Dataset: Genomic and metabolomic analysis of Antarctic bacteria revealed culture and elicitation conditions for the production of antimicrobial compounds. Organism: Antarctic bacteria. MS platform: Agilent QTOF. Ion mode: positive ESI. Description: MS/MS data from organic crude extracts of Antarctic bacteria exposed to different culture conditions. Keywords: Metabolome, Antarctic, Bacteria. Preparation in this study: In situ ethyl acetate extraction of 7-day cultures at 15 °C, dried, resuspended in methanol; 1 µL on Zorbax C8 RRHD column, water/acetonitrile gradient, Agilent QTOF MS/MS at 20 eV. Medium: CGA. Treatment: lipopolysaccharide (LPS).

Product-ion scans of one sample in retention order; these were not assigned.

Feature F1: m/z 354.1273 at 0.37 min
53.0008 (45), 58.0632 (30), 68.9642 (30), 78.0318 (5), 81.0526 (100), 96.0754 (30), 97.0804 (39), 140.0630 (39), 162.0833 (25), 241.0930 (16)

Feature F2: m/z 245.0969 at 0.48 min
54.9832 (2), 55.9354 (84), 55.9860 (11), 56.9441 (26), 56.9652 (19), 66.0444 (23), 67.9357 (34), 68.9641 (21), 70.9579 (9), 72.9353 (100), 84.9511 (22), 90.8996 (62), 111.8871 (52), 127.8881 (11), 143.8573 (26), 144.8634 (19), 150.9422 (13)

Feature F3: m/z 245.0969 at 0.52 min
51.9417 (3), 53.9385 (8), 54.0310 (8), 54.9879 (4), 55.9329 (15), 56.9419 (14), 56.9617 (3), 57.9327 (8), 60.9844 (12), 65.9607 (6), 68.9397 (9), 69.9797 (4), 70.9410 (11), 70.9540 (16), 72.9354 (100), 74.0819 (2), 77.0384 (4), 81.9591 (6), 97.9300 (4), 101.0175 (5), 112.8868 (7), 115.0517 (13), 124.9415 (2), 128.0484 (4), 130.0654 (7), 132.9242 (3), 168.0642 (9), 205.9719 (4)

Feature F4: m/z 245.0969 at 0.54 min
52.9386 (42), 54.9879 (5), 55.9331 (67), 57.9313 (35), 59.0662 (71), 70.9632 (43), 72.9348 (100), 73.9361 (27), 82.9347 (49), 82.9953 (21), 86.0186 (58), 86.9998 (59), 92.0245 (69), 103.0523 (25), 141.9049 (81), 142.0627 (54)

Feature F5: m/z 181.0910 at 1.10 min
50.0141 (11), 51.0223 (100), 52.0293 (18), 53.0007 (4), 55.0188 (7), 56.0464 (8), 62.0148 (15), 63.0211 (35), 65.0373 (26), 66.0435 (6), 67.0142 (7), 69.0598 (4), 70.0672 (19), 70.9813 (8), 74.0120 (13), 75.0220 (24), 77.0371 (38), 78.0449 (11), 80.0484 (5), 89.0402 (23), 91.0518 (4), 95.0084 (4), 99.0070 (4), 101.0377 (8), 102.0360 (7), 125.0359 (5), 126.0452 (11), 128.0368 (5)

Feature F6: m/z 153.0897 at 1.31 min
50.0176 (3), 51.0261 (100), 52.0334 (19), 53.0447 (14), 55.9381 (4), 61.0076 (27), 68.0548 (22), 70.0670 (29), 76.0201 (38), 77.0433 (57), 79.0614 (12), 82.0688 (8)

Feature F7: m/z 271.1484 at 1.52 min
55.0493 (14), 55.9280 (100), 56.0546 (11), 56.9379 (10), 70.0515 (6), 72.9306 (25), 83.0409 (6), 89.0304 (6), 91.0419 (4), 97.9216 (3), 128.0479 (7), 134.0525 (11), 150.0299 (9), 165.0492 (2), 169.0642 (11), 184.0503 (11)

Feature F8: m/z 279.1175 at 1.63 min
53.0335 (24), 55.0492 (100), 57.0637 (28), 57.9260 (17), 64.0148 (32), 80.0476 (64), 123.0511 (5), 153.0483 (45)

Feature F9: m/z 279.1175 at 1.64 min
57.0661 (32), 67.0522 (29), 71.0453 (44), 123.0670 (66), 128.0441 (80), 180.0829 (100), 190.0734 (31), 191.0551 (38), 220.0820 (44), 238.1277 (13)

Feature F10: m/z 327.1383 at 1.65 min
77.0367 (66), 110.0298 (100), 121.0219 (83), 123.0087 (25), 135.0592 (48), 141.0726 (56), 171.0631 (65), 275.0542 (48), 296.1257 (41)

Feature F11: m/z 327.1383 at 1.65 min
53.0382 (47), 56.0566 (60), 65.0235 (77), 70.9523 (41), 79.0526 (100), 91.0508 (14), 92.0533 (52), 110.0572 (34), 127.8960 (19), 134.8948 (31), 141.0722 (26), 167.0611 (38), 193.0776 (49), 218.0953 (4), 232.0926 (16)

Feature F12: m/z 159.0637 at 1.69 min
50.0129 (3), 52.0304 (32), 65.0368 (100), 72.9389 (13), 77.0382 (38), 79.0495 (34), 89.0361 (18), 91.0543 (14)

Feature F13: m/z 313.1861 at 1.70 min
53.0336 (12), 55.0358 (31), 55.0469 (10), 68.0052 (9), 77.0295 (34), 81.0333 (12), 83.0252 (21), 91.0476 (8), 92.0373 (10), 104.0379 (10), 106.0506 (13), 115.0391 (20), 116.0361 (17), 117.0451 (12), 118.0574 (8), 127.0373 (12), 130.0489 (62), 131.0514 (11), 141.0391 (15), 142.0461 (19), 143.0454 (16), 144.0271 (22), 144.0663 (11), 152.0446 (9), 157.0565 (34), 158.0666 (26), 159.0767 (9), 167.0419 (10), 168.0560 (8), 170.0397 (27), 182.0656 (11), 185.0501 (100), 186.0537 (24), 187.0594 (22), 194.0690 (8), 211.0581 (13)

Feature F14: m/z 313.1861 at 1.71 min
54.0252 (14), 55.0096 (15), 55.0341 (11), 57.0600 (11), 77.0291 (55), 91.0458 (9), 93.0443 (14), 95.0369 (8), 103.0417 (16), 104.0379 (20), 109.0249 (13), 114.0317 (22), 116.0393 (8), 117.0418 (27), 117.0495 (17), 124.0247 (9), 127.0354 (9), 128.0462 (8), 130.0497 (30), 132.0475 (10), 141.0374 (14), 142.0468 (16), 143.0413 (16), 143.0592 (8), 144.0261 (41), 146.0438 (14), 157.0575 (22), 158.0761 (24), 169.0260 (18), 170.0388 (13), 185.0457 (100), 186.0536 (17), 187.0491 (12), 198.0297 (11), 199.0715 (9), 213.0724 (15)

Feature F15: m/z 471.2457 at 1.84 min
111.9594 (24), 147.0253 (16), 159.0055 (38), 208.0911 (46), 211.0347 (55), 295.1186 (62), 298.0984 (28), 311.1024 (22), 320.1201 (41), 325.1398 (14), 337.0931 (100)

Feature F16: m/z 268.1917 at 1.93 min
51.0162 (14), 63.0154 (4), 65.0295 (22), 66.0392 (30), 77.0292 (38), 78.0232 (9), 79.0290 (4), 79.0440 (6), 80.0388 (23), 90.0219 (5), 91.0430 (25), 92.0379 (14), 93.0460 (4), 104.0336 (5), 106.0521 (12), 107.0499 (11), 115.0414 (9), 117.0437 (24), 118.0512 (89), 119.0591 (4), 126.0277 (5), 128.0471 (15), 129.0516 (17), 134.0636 (4), 139.0352 (10), 140.0337 (5), 141.0508 (10), 154.0458 (4), 155.0554 (8), 166.0463 (15), 167.0531 (100), 168.0583 (74), 169.0667 (15), 181.0539 (6), 182.0614 (17), 183.0689 (6)

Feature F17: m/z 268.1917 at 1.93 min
51.0182 (13), 53.0314 (9), 65.0301 (31), 66.0382 (26), 67.0421 (10), 77.0290 (60), 80.0410 (15), 91.0423 (29), 92.0404 (9), 93.0458 (7), 101.0264 (6), 103.0380 (9), 106.0516 (26), 107.0502 (9), 117.0431 (28), 118.0528 (36), 119.0526 (11), 127.0380 (21), 128.0440 (13), 129.0586 (9), 130.0423 (8), 139.0336 (15), 139.0466 (7), 140.0382 (13), 141.0566 (8), 154.0506 (9), 155.0473 (7), 155.0607 (6), 156.0575 (15), 166.0460 (29), 167.0516 (100), 168.0598 (55), 169.0659 (25), 181.0557 (18), 182.0729 (9), 195.0680 (7)

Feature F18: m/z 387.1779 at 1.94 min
51.0173 (3), 53.0348 (2), 57.0261 (2), 77.0291 (31), 79.0450 (37), 80.0470 (3), 91.0462 (6), 93.0582 (3), 103.0416 (17), 104.0466 (2), 105.0578 (100), 106.0613 (5)

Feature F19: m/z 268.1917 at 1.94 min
51.0174 (31), 64.0085 (15), 65.0301 (45), 66.0365 (69), 77.0293 (72), 79.0316 (7), 80.0400 (23), 91.0433 (63), 92.0510 (24), 93.0486 (21), 106.0551 (11), 107.0495 (15), 115.0388 (18), 116.0329 (14), 117.0445 (9), 118.0502 (81), 119.0401 (9), 127.0380 (14), 128.0432 (43), 129.0538 (31), 130.0448 (12), 139.0334 (16), 140.0341 (27), 141.0392 (10), 143.0526 (8), 144.0625 (6), 165.0491 (18), 166.0424 (14), 167.0528 (84), 168.0603 (100), 169.0713 (35), 170.0723 (11), 181.0540 (6), 182.0740 (21), 183.0695 (30), 195.0737 (16)

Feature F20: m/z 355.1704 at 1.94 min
53.0317 (15), 55.0081 (24), 55.0492 (100), 57.0261 (32), 59.0417 (34), 62.0540 (14), 65.0308 (26), 67.0478 (17), 77.0295 (61), 78.0362 (24), 79.0449 (88), 81.0615 (36), 82.0644 (11), 86.0586 (13), 91.0431 (99), 93.0574 (50), 95.9067 (15), 96.0746 (14), 101.0454 (24), 103.0426 (17), 105.0584 (34), 107.0719 (23), 115.0417 (33), 117.0565 (19), 119.0714 (40), 120.0766 (21), 128.0438 (18), 129.0544 (28), 131.0678 (17), 141.0503 (24), 142.0572 (19), 143.0727 (24), 154.0596 (24), 155.0617 (12), 168.0629 (12), 241.1543 (11)

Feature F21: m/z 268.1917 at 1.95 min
51.0153 (15), 53.0317 (18), 57.0616 (10), 65.0308 (39), 66.0385 (29), 77.0303 (24), 80.0411 (33), 81.0460 (12), 90.0210 (17), 90.0347 (8), 91.0454 (30), 92.0424 (8), 93.0422 (15), 101.0265 (10), 104.0377 (9), 106.0509 (15), 107.0481 (21), 115.0414 (10), 116.0408 (13), 117.0447 (29), 118.0520 (30), 128.0441 (10), 129.0527 (15), 139.0426 (10), 140.0431 (10), 141.0459 (12), 152.0414 (9), 154.0535 (16), 166.0427 (20), 167.0531 (100), 168.0602 (83), 169.0646 (13), 181.0546 (13), 183.0691 (8), 184.0687 (10), 193.0654 (7)

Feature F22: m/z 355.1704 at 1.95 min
51.0186 (8), 55.0468 (53), 55.0543 (16), 67.0453 (47), 69.0611 (40), 77.0291 (9), 79.0439 (53), 81.0617 (27), 91.0442 (71), 93.0570 (22), 94.9442 (17), 105.0569 (100), 107.0731 (11), 109.0850 (20), 110.0901 (22), 115.0426 (19), 116.0472 (14), 117.0588 (33), 118.0595 (12), 119.0721 (38), 129.0558 (47), 131.0703 (21), 132.0729 (9), 142.0647 (19), 143.0693 (33), 155.0672 (30), 156.0728 (10), 157.0792 (20), 159.0574 (13), 169.0798 (9), 180.0647 (11), 181.0522 (13), 181.0827 (21), 183.0902 (20), 185.1066 (13), 226.8076 (10)

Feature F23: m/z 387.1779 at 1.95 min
51.0167 (4), 65.0296 (3), 77.0306 (40), 78.0315 (3), 79.0454 (52), 80.0518 (3), 91.0433 (13), 103.0436 (23), 104.0485 (4), 105.0577 (100), 106.0608 (7), 169.0687 (2)

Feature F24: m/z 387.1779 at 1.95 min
51.0166 (5), 55.0109 (2), 59.9214 (3), 77.0296 (65), 78.0324 (4), 79.0119 (2), 79.0446 (53), 80.0464 (3), 91.0449 (11), 103.0418 (39), 104.0509 (6), 105.0581 (100), 106.0622 (15), 119.0338 (2), 157.0684 (2), 287.1033 (2)

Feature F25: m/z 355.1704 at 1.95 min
51.0160 (15), 55.0480 (56), 56.0500 (10), 58.0578 (26), 65.0287 (26), 67.0445 (23), 69.0616 (29), 71.0409 (22), 77.0287 (100), 79.0448 (35), 81.0611 (17), 91.0449 (54), 92.0459 (19), 103.0403 (11), 104.0482 (16), 105.0576 (35), 116.0490 (12), 117.0568 (9), 119.0738 (49), 121.0870 (35), 128.0477 (29), 129.0504 (10), 131.0699 (21), 141.0520 (22), 142.0625 (15), 143.0678 (20), 145.0814 (14), 155.0680 (15), 157.0753 (11), 169.0842 (14), 170.0869 (15), 183.0942 (18), 207.2344 (12), 208.0951 (9), 218.0627 (18), 343.9539 (14)

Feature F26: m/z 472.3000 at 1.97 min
56.0204 (52), 57.0377 (59), 85.0413 (57), 91.0307 (57), 93.0487 (88), 103.0337 (13), 117.0421 (29), 118.0472 (91), 119.0321 (87), 132.0639 (45), 133.0490 (59), 144.0756 (100), 154.0586 (37), 162.0863 (34), 183.1072 (51), 221.1241 (59), 224.1411 (4), 250.0867 (17), 257.1491 (47), 270.1154 (32), 271.1624 (19), 273.1777 (29), 286.1717 (88), 297.1971 (16), 345.1948 (45)

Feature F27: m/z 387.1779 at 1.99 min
50.9942 (4), 65.0122 (4), 69.0067 (5), 77.0131 (46), 78.0168 (2), 79.0294 (44), 80.0323 (5), 91.0326 (8), 93.0475 (4), 103.0348 (25), 105.0518 (100), 106.0547 (5)

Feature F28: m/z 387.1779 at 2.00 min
51.0174 (5), 55.0484 (2), 77.0299 (58), 79.0450 (46), 80.0487 (4), 91.0424 (8), 93.0600 (4), 103.0414 (19), 105.0579 (100), 106.0611 (8)

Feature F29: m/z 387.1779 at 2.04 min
53.0338 (3), 65.0290 (2), 77.0299 (46), 78.0327 (2), 79.0458 (51), 80.0472 (5), 91.0438 (3), 103.0428 (23), 104.0449 (2), 105.0581 (100), 106.0609 (10)

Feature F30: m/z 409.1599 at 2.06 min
53.0307 (77), 55.0131 (18), 59.0410 (46), 85.0180 (59), 91.0422 (49), 145.0819 (40), 178.0354 (83), 187.0639 (100), 190.0729 (65), 351.6975 (53)

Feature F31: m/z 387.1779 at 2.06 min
51.0170 (3), 53.0324 (3), 65.0321 (3), 66.0368 (5), 72.9870 (2), 77.0288 (42), 78.0364 (3), 79.0450 (52), 80.0488 (7), 91.0429 (8), 103.0421 (22), 104.0463 (3), 105.0582 (100), 106.0592 (10)

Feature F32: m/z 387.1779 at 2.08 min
51.0319 (3), 65.0503 (4), 77.0519 (39), 78.0585 (3), 79.0679 (45), 80.0717 (4), 91.0692 (4), 103.0723 (16), 104.0759 (3), 105.0881 (100), 106.0910 (2)

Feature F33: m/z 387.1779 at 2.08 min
51.0304 (2), 53.0459 (2), 77.0517 (38), 78.0524 (3), 79.0673 (50), 91.0700 (5), 103.0714 (17), 104.0768 (4), 105.0874 (100), 106.0902 (11)

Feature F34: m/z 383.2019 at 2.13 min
53.0354 (13), 77.0390 (20), 79.0537 (12), 91.0524 (17), 103.0496 (23), 105.0684 (100), 120.0841 (9), 311.1391 (3)

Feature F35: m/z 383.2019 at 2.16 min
77.0420 (30), 79.0543 (41), 91.0552 (22), 103.0610 (13), 105.0709 (100), 141.0661 (7), 159.1038 (19), 222.1248 (9), 253.7692 (12)

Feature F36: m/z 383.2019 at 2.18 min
57.0315 (19), 69.0180 (15), 69.0697 (20), 77.0372 (64), 79.0497 (35), 81.0695 (17), 91.0510 (13), 92.0437 (32), 105.0691 (100), 108.0654 (36), 171.0591 (23), 221.0990 (4), 228.0625 (7)

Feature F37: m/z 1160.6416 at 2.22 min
56.0600 (29), 60.0547 (7), 72.0928 (20), 86.1127 (100), 154.0787 (7), 155.1474 (17), 171.1045 (11), 173.1593 (23), 183.1458 (19), 195.1149 (7), 201.1574 (19), 207.1250 (7), 213.1254 (31), 213.2013 (8), 217.1069 (11), 219.1752 (12), 235.1167 (25), 238.2612 (9), 256.2758 (68), 257.2742 (20), 266.1971 (30), 267.2003 (8), 284.2153 (27), 284.2755 (52), 294.1989 (8), 302.2129 (10), 312.2184 (15), 322.1665 (14), 330.2113 (9), 348.2255 (14), 365.2802 (8), 389.2702 (7), 496.3938 (11), 567.4720 (11), 595.4744 (11), 834.6503 (9)

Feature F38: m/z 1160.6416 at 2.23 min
56.0593 (48), 72.0942 (24), 84.0582 (9), 86.1127 (100), 102.0724 (16), 143.1051 (13), 153.0953 (12), 155.1449 (19), 171.1043 (16), 172.1086 (9), 173.1613 (15), 185.1252 (12), 195.1102 (21), 201.1569 (24), 213.1274 (27), 214.1270 (12), 215.1267 (12), 219.1767 (11), 235.1180 (19), 256.2748 (60), 266.2003 (25), 284.2092 (28), 284.2752 (77), 285.2763 (13), 304.1497 (14), 312.2130 (24), 322.1570 (12), 326.2343 (10), 330.2081 (15), 348.2223 (10), 349.2242 (10), 366.2361 (9), 453.2849 (10), 496.3858 (14), 604.4056 (9), 834.6508 (17)

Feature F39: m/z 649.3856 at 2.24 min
62.9928 (100), 95.1020 (3), 105.0085 (12), 115.1055 (2), 177.0806 (44), 178.0841 (5), 205.1155 (10), 487.3174 (2)

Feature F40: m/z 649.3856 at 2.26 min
62.9809 (100), 69.0680 (5), 70.0655 (22), 104.9911 (11), 115.0815 (5), 153.0363 (4), 164.0635 (2), 177.0466 (59), 178.0484 (3), 187.0632 (4), 201.1227 (5), 205.0775 (8), 504.2442 (2)
